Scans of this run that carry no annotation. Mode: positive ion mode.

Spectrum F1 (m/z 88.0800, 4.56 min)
• 56.965: 0.060
• 61.029: 0.030
• 70.066: 0.133
• 72.045: 0.196
• 88.076: 1.000

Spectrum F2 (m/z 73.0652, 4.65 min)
• 55.055: 0.418
• 56.050: 0.069
• 69.239: 0.053
• 73.065: 1.000

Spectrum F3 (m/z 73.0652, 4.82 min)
• 53.205: 0.125
• 55.055: 0.296
• 73.065: 1.000

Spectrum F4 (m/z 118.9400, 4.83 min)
• 56.943: 0.044
• 72.916: 0.036
• 72.938: 0.145
• 79.055: 0.028
• 90.948: 0.043
• 91.054: 1.000
• 92.058: 0.029
• 102.013: 0.043
• 118.943: 0.034

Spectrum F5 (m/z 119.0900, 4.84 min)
• 56.943: 0.038
• 72.938: 0.189
• 78.997: 0.073
• 79.055: 0.018
• 90.948: 0.143
• 91.054: 1.000
• 92.058: 0.036
• 97.008: 0.025
• 102.013: 0.075
• 113.934: 0.022

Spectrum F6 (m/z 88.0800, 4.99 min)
• 70.066: 0.180
• 72.045: 0.144
• 83.988: 0.025
• 88.076: 1.000

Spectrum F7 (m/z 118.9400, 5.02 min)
• 56.943: 0.038
• 72.938: 0.121
• 78.997: 0.038
• 90.948: 0.109
• 91.055: 1.000
• 97.008: 0.022
• 100.112: 0.025
• 101.060: 0.019
• 102.013: 0.067
• 118.943: 0.028

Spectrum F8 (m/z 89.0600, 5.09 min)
• 61.029: 0.283
• 72.045: 1.000
• 72.081: 0.180
• 89.060: 0.072

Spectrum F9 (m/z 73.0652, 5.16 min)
• 55.055: 0.228
• 64.015: 0.098
• 73.065: 1.000

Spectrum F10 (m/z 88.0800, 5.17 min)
• 61.029: 0.034
• 70.066: 0.184
• 72.045: 0.171
• 88.076: 1.000

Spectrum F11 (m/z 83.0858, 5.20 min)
• 55.055: 1.000
• 63.311: 0.149
• 72.918: 0.228
• 74.612: 0.158

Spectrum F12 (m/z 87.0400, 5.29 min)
• 56.965: 0.261
• 59.050: 0.441
• 70.066: 1.000
• 80.044: 0.233

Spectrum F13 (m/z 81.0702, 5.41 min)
• 76.878: 0.061
• 79.055: 0.761
• 81.070: 1.000

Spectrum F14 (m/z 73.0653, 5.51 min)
• 55.055: 0.188
• 57.070: 0.135
• 63.922: 0.068
• 67.637: 0.074
• 68.184: 0.069
• 73.065: 1.000

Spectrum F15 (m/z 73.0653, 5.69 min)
• 50.638: 0.092
• 51.542: 0.078
• 55.055: 0.415
• 62.752: 0.084
• 67.087: 0.081
• 70.396: 0.086
• 71.542: 0.094
• 73.065: 1.000

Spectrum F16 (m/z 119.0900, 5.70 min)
• 56.943: 0.036
• 57.070: 0.019
• 72.938: 0.194
• 78.998: 0.097
• 79.054: 0.018
• 90.948: 0.120
• 91.054: 1.000
• 92.058: 0.028
• 97.008: 0.073
• 102.013: 0.068

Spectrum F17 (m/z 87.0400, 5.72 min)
• 59.050: 0.212
• 70.066: 1.000
• 72.919: 0.099

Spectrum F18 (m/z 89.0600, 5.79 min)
• 61.029: 0.302
• 72.045: 1.000
• 72.081: 0.159
• 89.060: 0.101

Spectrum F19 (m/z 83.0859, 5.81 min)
• 55.055: 1.000
• 71.030: 0.137

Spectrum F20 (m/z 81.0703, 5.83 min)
• 63.021: 0.038
• 79.055: 0.547
• 81.070: 1.000

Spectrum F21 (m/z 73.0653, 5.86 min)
• 50.271: 0.124
• 50.460: 0.133
• 55.055: 0.242
• 58.659: 0.144
• 67.213: 0.146
• 73.065: 1.000

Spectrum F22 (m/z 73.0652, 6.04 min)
• 52.164: 0.053
• 55.055: 0.267
• 55.414: 0.054
• 55.675: 0.058
• 56.050: 0.083
• 60.604: 0.071
• 61.173: 0.056
• 73.065: 1.000

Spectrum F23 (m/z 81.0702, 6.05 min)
• 54.015: 0.049
• 79.055: 0.616
• 81.070: 1.000

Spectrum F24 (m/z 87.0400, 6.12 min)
• 56.965: 0.242
• 59.050: 0.276
• 60.081: 0.136
• 70.066: 1.000

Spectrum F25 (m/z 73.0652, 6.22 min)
• 54.125: 0.084
• 55.055: 0.253
• 55.432: 0.082
• 55.579: 0.084
• 62.953: 0.102
• 68.664: 0.109
• 73.065: 1.000

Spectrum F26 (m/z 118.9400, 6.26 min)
• 56.943: 0.028
• 72.938: 0.239
• 78.997: 0.024
• 90.948: 0.182
• 91.055: 1.000
• 92.058: 0.036
• 100.113: 0.025
• 101.060: 0.024
• 102.013: 0.026
• 118.943: 0.032

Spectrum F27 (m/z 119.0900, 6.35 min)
• 56.943: 0.028
• 57.071: 0.021
• 63.983: 0.018
• 72.938: 0.129
• 78.998: 0.040
• 79.055: 0.022
• 90.948: 0.112
• 91.055: 1.000
• 97.008: 0.032
• 102.013: 0.053

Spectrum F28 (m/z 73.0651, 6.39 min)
• 53.420: 0.076
• 55.055: 0.254
• 60.266: 0.069
• 60.489: 0.078
• 66.762: 0.075
• 69.517: 0.076
• 73.065: 1.000

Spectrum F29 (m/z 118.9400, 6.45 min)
• 56.943: 0.027
• 72.938: 0.121
• 73.066: 0.022
• 78.998: 0.030
• 90.948: 0.074
• 91.055: 1.000
• 92.058: 0.030
• 97.008: 0.025
• 100.112: 0.033
• 102.013: 0.045

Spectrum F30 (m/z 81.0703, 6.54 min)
• 57.018: 0.041
• 65.933: 0.057
• 79.055: 0.616
• 81.070: 1.000

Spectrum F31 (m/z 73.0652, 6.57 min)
• 53.039: 0.098
• 54.058: 0.107
• 55.416: 0.119
• 57.780: 0.114
• 58.933: 0.103
• 62.681: 0.106
• 73.065: 1.000

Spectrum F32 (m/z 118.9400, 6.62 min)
• 56.943: 0.021
• 72.938: 0.060
• 78.998: 0.024
• 90.948: 0.053
• 91.055: 1.000
• 92.058: 0.019
• 97.008: 0.025
• 100.112: 0.028
• 102.013: 0.019
• 118.943: 0.022

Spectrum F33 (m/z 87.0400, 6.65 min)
• 56.965: 0.224
• 59.050: 0.239
• 60.082: 0.216
• 70.066: 1.000

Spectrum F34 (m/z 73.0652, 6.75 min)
• 50.637: 0.211
• 53.416: 0.196
• 55.055: 0.268
• 59.327: 0.216
• 60.025: 0.197
• 62.130: 0.231
• 63.321: 0.193
• 69.275: 0.216
• 73.065: 1.000

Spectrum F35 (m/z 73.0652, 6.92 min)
• 50.638: 0.090
• 51.492: 0.113
• 61.459: 0.131
• 63.941: 0.111
• 68.763: 0.124
• 73.065: 1.000

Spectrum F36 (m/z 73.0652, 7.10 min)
• 53.418: 0.114
• 55.055: 0.263
• 67.357: 0.097
• 73.065: 1.000

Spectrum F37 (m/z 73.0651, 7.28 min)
• 53.239: 0.071
• 55.055: 0.212
• 55.823: 0.073
• 56.050: 0.080
• 56.334: 0.087
• 56.594: 0.079
• 56.670: 0.066
• 57.034: 0.082
• 67.032: 0.079
• 73.065: 1.000

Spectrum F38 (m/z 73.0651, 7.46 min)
• 50.573: 0.071
• 55.055: 0.172
• 73.065: 1.000

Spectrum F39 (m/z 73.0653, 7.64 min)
• 55.055: 0.123
• 57.393: 0.083
• 59.662: 0.079
• 60.264: 0.096
• 62.783: 0.084
• 73.065: 1.000

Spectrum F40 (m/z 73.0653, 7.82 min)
• 55.055: 0.122
• 57.034: 0.084
• 58.592: 0.095
• 63.022: 0.079
• 73.065: 1.000

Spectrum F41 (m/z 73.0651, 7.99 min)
• 50.637: 0.074
• 54.465: 0.080
• 56.050: 0.125
• 60.264: 0.078
• 61.426: 0.070
• 61.706: 0.072
• 73.065: 1.000

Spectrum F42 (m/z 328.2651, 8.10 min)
• 75.026: 0.215
• 93.037: 0.086
• 98.984: 1.000
• 99.044: 0.041
• 107.086: 0.037
• 114.092: 0.042
• 121.101: 0.034
• 211.074: 0.178
• 268.263: 0.114
• 304.231: 0.036

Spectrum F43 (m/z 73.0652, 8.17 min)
• 58.526: 0.165
• 73.065: 1.000

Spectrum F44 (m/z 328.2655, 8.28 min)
• 75.027: 0.654
• 93.037: 0.230
• 98.984: 1.000
• 114.091: 0.032
• 117.073: 0.081
• 137.060: 0.076
• 163.112: 0.073
• 268.263: 0.085
• 286.220: 0.033
• 304.230: 0.107

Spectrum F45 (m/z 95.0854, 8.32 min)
• 67.055: 0.714
• 95.086: 1.000

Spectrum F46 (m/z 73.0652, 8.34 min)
• 55.055: 0.143
• 56.050: 0.137
• 73.065: 1.000

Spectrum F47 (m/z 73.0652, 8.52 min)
• 51.855: 0.175
• 52.867: 0.166
• 56.735: 0.195
• 56.988: 0.170
• 57.107: 0.191
• 61.891: 0.175
• 73.065: 1.000

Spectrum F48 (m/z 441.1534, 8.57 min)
• 151.075: 0.333
• 291.102: 0.122
• 303.100: 0.209
• 309.113: 0.115
• 319.096: 0.155
• 321.110: 0.306
• 322.118: 0.152
• 334.118: 0.256
• 337.107: 0.129
• 352.129: 1.000

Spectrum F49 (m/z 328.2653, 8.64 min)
• 57.070: 0.021
• 75.027: 1.000
• 76.026: 0.018
• 81.070: 0.019
• 93.037: 0.357
• 98.984: 0.508
• 117.073: 0.184
• 242.229: 0.021
• 286.219: 0.089
• 304.228: 0.159

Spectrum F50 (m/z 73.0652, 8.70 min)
• 50.639: 0.068
• 52.549: 0.076
• 52.684: 0.062
• 56.050: 0.106
• 56.751: 0.076
• 57.175: 0.063
• 64.050: 0.064
• 73.065: 1.000

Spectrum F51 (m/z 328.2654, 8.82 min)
• 57.070: 0.011
• 75.027: 1.000
• 76.026: 0.011
• 93.037: 0.313
• 98.984: 0.326
• 107.086: 0.011
• 117.073: 0.204
• 242.231: 0.025
• 286.219: 0.117
• 304.229: 0.159

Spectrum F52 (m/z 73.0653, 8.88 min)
• 55.055: 0.073
• 55.896: 0.062
• 56.050: 0.139
• 57.070: 0.081
• 60.700: 0.062
• 68.736: 0.062
• 73.065: 1.000

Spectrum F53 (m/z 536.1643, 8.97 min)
• 73.048: 0.066
• 149.045: 0.378
• 167.055: 0.100
• 281.050: 0.477
• 298.790: 0.070
• 299.061: 1.000
• 300.062: 0.103
• 316.232: 0.081
• 344.975: 0.121
• 366.360: 0.081

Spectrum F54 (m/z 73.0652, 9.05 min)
• 53.488: 0.089
• 56.050: 0.097
• 62.776: 0.094
• 66.058: 0.091
• 73.065: 1.000

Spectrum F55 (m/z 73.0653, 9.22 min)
• 52.819: 0.081
• 54.862: 0.091
• 56.050: 0.103
• 73.065: 1.000

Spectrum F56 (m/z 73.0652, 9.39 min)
• 50.694: 0.154
• 60.150: 0.132
• 65.162: 0.140
• 71.224: 0.138
• 73.065: 1.000

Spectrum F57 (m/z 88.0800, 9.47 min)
• 60.082: 0.054
• 70.066: 0.214
• 72.045: 0.139
• 88.076: 1.000

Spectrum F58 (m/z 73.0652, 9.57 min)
• 59.037: 0.142
• 67.717: 0.155
• 70.821: 0.148
• 73.065: 1.000

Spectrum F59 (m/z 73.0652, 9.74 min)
• 55.055: 0.216
• 62.358: 0.149
• 62.632: 0.151
• 73.065: 1.000

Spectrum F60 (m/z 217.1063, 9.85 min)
• 55.055: 0.052
• 69.070: 0.426
• 83.050: 0.150
• 101.060: 0.085
• 111.044: 0.388
• 111.117: 0.223
• 119.086: 0.065
• 155.070: 1.000
• 173.080: 0.896
• 217.105: 0.904

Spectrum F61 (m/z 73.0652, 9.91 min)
• 56.029: 0.093
• 56.050: 0.107
• 67.434: 0.092
• 73.065: 1.000

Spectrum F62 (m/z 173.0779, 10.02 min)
• 67.055: 0.091
• 90.027: 0.055
• 109.101: 0.158
• 173.078: 1.000

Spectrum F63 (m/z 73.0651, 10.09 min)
• 51.495: 0.164
• 60.262: 0.148
• 73.065: 1.000

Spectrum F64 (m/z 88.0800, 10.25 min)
• 60.081: 0.055
• 70.066: 0.191
• 72.045: 0.051
• 72.920: 0.055
• 88.076: 1.000

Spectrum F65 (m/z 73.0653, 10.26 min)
• 53.420: 0.185
• 59.050: 0.139
• 60.263: 0.169
• 63.103: 0.137
• 63.581: 0.137
• 65.629: 0.158
• 69.705: 0.150
• 73.065: 1.000

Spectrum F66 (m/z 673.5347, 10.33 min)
• 75.027: 1.000
• 76.026: 0.020
• 93.037: 0.268
• 117.073: 0.396
• 286.219: 0.106
• 299.014: 0.021
• 304.230: 0.254
• 328.265: 0.087
• 527.317: 0.023
• 619.880: 0.017

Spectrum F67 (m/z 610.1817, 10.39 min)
• 73.047: 0.927
• 91.058: 0.302
• 149.044: 0.379
• 221.084: 0.509
• 239.094: 0.555
• 268.978: 0.366
• 281.051: 0.210
• 285.009: 0.925
• 299.061: 0.525
• 355.068: 1.000

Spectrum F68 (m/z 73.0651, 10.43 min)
• 56.050: 0.109
• 60.262: 0.124
• 69.421: 0.117
• 73.065: 1.000

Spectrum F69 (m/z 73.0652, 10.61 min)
• 62.310: 0.483
• 64.082: 0.365
• 70.560: 0.360
• 73.065: 1.000

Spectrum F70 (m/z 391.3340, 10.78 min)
• 71.086: 0.042
• 75.027: 0.344
• 93.037: 0.156
• 114.092: 0.068
• 117.073: 0.153
• 149.023: 1.000
• 186.223: 0.045
• 286.220: 0.067
• 304.229: 0.262
• 362.933: 0.044

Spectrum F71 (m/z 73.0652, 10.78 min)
• 50.638: 0.645
• 53.421: 0.576
• 53.465: 0.455
• 60.213: 0.460
• 60.263: 0.458
• 61.041: 0.471
• 61.894: 0.448
• 62.409: 0.484
• 68.487: 0.499
• 73.065: 1.000

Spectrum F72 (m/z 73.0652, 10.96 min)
• 57.170: 0.233
• 66.763: 0.224
• 73.065: 1.000

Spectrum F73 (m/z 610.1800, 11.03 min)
• 73.047: 0.941
• 91.058: 0.309
• 149.044: 0.366
• 221.084: 0.483
• 239.094: 0.575
• 268.977: 0.392
• 281.050: 0.189
• 285.009: 0.831
• 299.061: 0.473
• 355.068: 1.000

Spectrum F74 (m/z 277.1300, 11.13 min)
• 87.008: 0.022
• 105.019: 0.037
• 111.008: 0.020
• 115.039: 0.164
• 129.018: 0.176
• 133.050: 0.101
• 139.002: 0.040
• 157.049: 1.000
• 158.053: 0.074
• 258.311: 0.019

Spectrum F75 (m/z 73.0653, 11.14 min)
• 58.687: 0.345
• 63.610: 0.326
• 73.065: 1.000

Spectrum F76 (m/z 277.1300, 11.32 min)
• 78.924: 0.019
• 87.008: 0.024
• 111.008: 0.024
• 115.039: 0.193
• 129.018: 0.143
• 133.049: 0.104
• 139.002: 0.024
• 143.085: 0.021
• 157.049: 1.000
• 158.982: 0.022

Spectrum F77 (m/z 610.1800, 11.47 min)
• 73.047: 0.934
• 91.058: 0.385
• 149.045: 0.331
• 221.084: 0.477
• 239.094: 0.488
• 268.978: 0.372
• 281.050: 0.236
• 285.009: 0.836
• 299.061: 0.559
• 355.068: 1.000

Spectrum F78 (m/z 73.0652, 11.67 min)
• 51.036: 0.290
• 51.147: 0.323
• 54.291: 0.318
• 56.362: 0.291
• 57.713: 0.308
• 58.896: 0.318
• 60.250: 0.328
• 60.264: 0.328
• 64.975: 0.297
• 73.065: 1.000

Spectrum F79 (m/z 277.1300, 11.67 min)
• 105.019: 0.039
• 114.091: 0.035
• 115.039: 0.200
• 119.001: 0.024
• 129.018: 0.189
• 133.049: 0.099
• 139.002: 0.026
• 157.049: 1.000
• 158.053: 0.024
• 222.080: 0.024

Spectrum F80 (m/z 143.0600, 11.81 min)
• 69.045: 0.555
• 75.027: 0.226
• 93.037: 0.057
• 128.941: 0.048
• 143.063: 1.000

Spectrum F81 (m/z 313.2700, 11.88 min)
• 55.068: 0.015
• 57.070: 0.029
• 91.055: 1.000
• 92.058: 0.084
• 149.023: 0.524
• 150.026: 0.023
• 186.036: 0.019
• 234.139: 0.024
• 313.274: 0.134

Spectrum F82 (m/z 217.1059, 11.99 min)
• 111.044: 0.279
• 113.154: 0.050
• 155.070: 0.518
• 173.080: 0.517
• 199.096: 0.058
• 217.105: 1.000

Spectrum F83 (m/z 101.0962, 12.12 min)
• 58.066: 0.119
• 59.061: 1.000
• 74.097: 0.173

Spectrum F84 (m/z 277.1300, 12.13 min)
• 65.021: 0.026
• 69.962: 0.027
• 72.918: 0.032
• 90.023: 0.030
• 114.091: 0.042
• 115.039: 0.175
• 129.018: 0.144
• 133.050: 0.051
• 148.812: 0.041
• 157.049: 1.000

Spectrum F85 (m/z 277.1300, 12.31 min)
• 64.909: 0.026
• 79.894: 0.038
• 88.002: 0.042
• 105.018: 0.034
• 115.039: 0.158
• 129.018: 0.202
• 139.003: 0.036
• 157.049: 1.000
• 158.053: 0.040
• 178.864: 0.040

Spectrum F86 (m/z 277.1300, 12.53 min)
• 79.907: 0.026
• 90.025: 0.038
• 108.883: 0.025
• 115.039: 0.190
• 120.086: 0.027
• 129.018: 0.208
• 133.050: 0.070
• 157.049: 1.000
• 158.053: 0.050

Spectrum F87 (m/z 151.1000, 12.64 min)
• 73.065: 1.000
• 89.060: 0.796
• 117.091: 0.070
• 135.102: 0.326

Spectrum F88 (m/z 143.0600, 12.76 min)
• 69.045: 0.402
• 75.027: 0.210
• 90.023: 0.031
• 93.037: 0.048
• 143.063: 1.000

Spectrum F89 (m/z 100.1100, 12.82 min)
• 55.055: 0.559
• 58.985: 0.141
• 65.884: 0.144
• 83.086: 1.000
• 100.112: 0.303

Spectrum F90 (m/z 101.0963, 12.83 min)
• 52.143: 0.189
• 59.061: 1.000
• 59.064: 0.188
• 60.053: 0.170
• 60.264: 0.248
• 73.587: 0.233
• 75.460: 0.239
• 92.726: 0.226

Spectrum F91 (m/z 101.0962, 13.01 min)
• 59.061: 1.000
• 63.978: 0.379
• 63.982: 0.414
• 68.086: 0.458
• 74.097: 0.676
• 90.023: 0.480
• 93.119: 0.572

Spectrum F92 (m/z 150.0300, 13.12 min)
• 59.050: 0.268
• 73.065: 0.553
• 105.938: 0.043
• 122.032: 0.101
• 150.026: 1.000

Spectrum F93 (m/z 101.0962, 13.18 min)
• 58.066: 0.208
• 59.061: 1.000
• 74.097: 0.237

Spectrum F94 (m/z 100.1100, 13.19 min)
• 55.055: 0.606
• 59.061: 0.711
• 83.086: 0.979
• 100.112: 1.000

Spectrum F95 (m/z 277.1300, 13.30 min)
• 90.023: 0.035
• 105.019: 0.035
• 114.091: 0.054
• 115.039: 0.198
• 115.850: 0.039
• 129.018: 0.195
• 131.126: 0.035
• 133.050: 0.064
• 157.049: 1.000
• 158.053: 0.052

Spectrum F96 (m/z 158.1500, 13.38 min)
• 63.096: 0.066
• 79.991: 0.072
• 102.091: 0.132
• 144.030: 0.083
• 158.154: 1.000

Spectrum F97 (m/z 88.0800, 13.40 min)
• 70.066: 0.194
• 72.045: 0.049
• 88.076: 1.000

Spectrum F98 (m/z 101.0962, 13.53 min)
• 50.115: 0.062
• 50.838: 0.051
• 51.838: 0.053
• 53.378: 0.057
• 53.418: 0.057
• 58.576: 0.055
• 59.061: 1.000
• 60.649: 0.054
• 99.038: 0.066

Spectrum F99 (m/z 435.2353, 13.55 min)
• 113.938: 0.077
• 157.083: 1.000
• 238.287: 0.077
• 265.240: 0.065
• 291.684: 0.114
• 301.140: 0.150
• 325.859: 0.080

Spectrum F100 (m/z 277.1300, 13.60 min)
• 50.967: 0.028
• 90.024: 0.038
• 105.019: 0.038
• 115.039: 0.148
• 129.018: 0.234
• 133.050: 0.050
• 157.049: 1.000
• 157.803: 0.033
• 158.053: 0.040

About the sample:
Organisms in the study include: Bacteria, Fungi
Acquired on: Q Exactive Plus
Setting: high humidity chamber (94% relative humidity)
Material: building material coupon swab
Data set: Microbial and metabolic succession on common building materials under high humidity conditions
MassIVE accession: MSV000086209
